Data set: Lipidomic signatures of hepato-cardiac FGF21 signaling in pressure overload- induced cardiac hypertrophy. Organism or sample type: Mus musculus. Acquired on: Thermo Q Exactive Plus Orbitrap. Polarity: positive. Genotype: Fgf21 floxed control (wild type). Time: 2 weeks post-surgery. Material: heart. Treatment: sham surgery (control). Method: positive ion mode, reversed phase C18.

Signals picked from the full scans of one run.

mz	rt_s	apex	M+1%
834.6187	348	2.1e5	56
572.5240	348	7.4e4	-
720.4960	349	6.7e5	40
851.6330	349	2.3e5	-
738.5424	349	1.2e5	41
791.4810	349	1.0e5	-
334.2213	349	1.0e5	-
1034.7962	350	5.0e5	66
877.6246	350	1.9e5	27
426.3203	350	1.8e5	-
432.2946	350	9.9e4	-
337.2726	350	8.2e4	-
517.9018	351	1.1e6	67
840.5497	351	4.8e5	58
562.5186	351	2.8e5	37
846.5987	351	2.3e5	59
625.5873	351	2.2e5	47
638.5826	351	1.9e5	49
667.6342	351	1.2e5	-
624.5668	351	1.1e5	-
639.6031	351	1.1e5	53
681.6496	351	8.5e4	-
862.6044	351	7.2e4	-
195.1223	352	1.5e5	-
866.5890	352	1.4e5	55
345.6031	352	1.2e5	57
445.3666	352	1.0e5	-
158.1648	352	7.7e4	-
613.5185	352	3.1e5	41
890.5743	352	1.9e5	47
180.1379	352	1.2e5	-
873.5441	352	9.7e4	-
627.5343	354	9.1e4	-
750.5067	354	1.5e6	45
525.0450	354	1.0e6	94
394.0352	354	2.2e5	74
872.6264	354	1.4e5	69
760.5645	354	1.1e5	-
772.4886	354	8.9e4	47
787.0629	355	7.2e5	112
394.2860	355	2.3e5	-
781.5414	355	2.3e5	-
820.5238	356	4.3e5	57
836.5562	356	2.4e5	52
817.5819	356	2.1e5	-
760.5849	356	1.8e5	55
810.5256	356	1.6e5	72
915.6777	356	1.3e5	-
801.5393	356	7.6e4	-
184.0729	357	7.7e5	-
826.6062	357	2.8e5	50
805.0501	357	1.4e5	-
885.4917	357	1.4e5	47
838.5360	357	1.3e5	-
810.5997	357	1.1e5	60
1004.7594	357	8.6e4	56
195.7659	357	8.1e4	-
791.5588	357	8.1e4	-
840.6209	358	2.0e6	51
890.5308	358	8.7e4	-
742.5745	358	8.4e4	58
866.5209	358	7.6e4	-
714.5064	359	4.1e5	39
426.3203	359	2.7e5	56
872.5377	359	1.5e5	-
851.6337	360	4.4e5	58
554.4771	360	1.2e5	-
850.5929	360	8.7e4	-
916.6824	360	8.4e4	-
746.5121	361	5.8e5	-
848.5774	361	9.5e4	-
889.5280	362	1.8e5	-
745.5851	362	1.0e5	-
765.6359	362	7.9e4	-
789.5613	363	3.9e5	-
836.5192	363	1.8e5	61
751.5834	364	1.9e6	44
376.2943	364	8.3e5	48
786.5036	364	5.5e5	47
808.4849	364	9.3e4	-
416.3725	364	8.7e4	-
738.5070	365	1.8e6	43
186.0577	365	6.2e5	-
589.5184	365	1.2e5	37
402.2841	365	8.4e4	-
180.1015	365	7.3e4	-
760.4893	366	1.4e5	-
208.1328	366	9.1e4	-
777.6124	366	7.4e4	-
516.3311	366	7.3e4	-
353.2916	367	4.3e5	40
283.1743	367	1.3e5	-
225.2087	367	1.0e5	-
791.5609	367	7.2e4	-
798.5040	369	2.2e5	52
178.1222	369	1.9e5	-
300.2008	369	1.4e5	-
360.2371	369	1.3e5	-
448.2896	369	9.0e4	-
812.5191	370	4.0e5	50
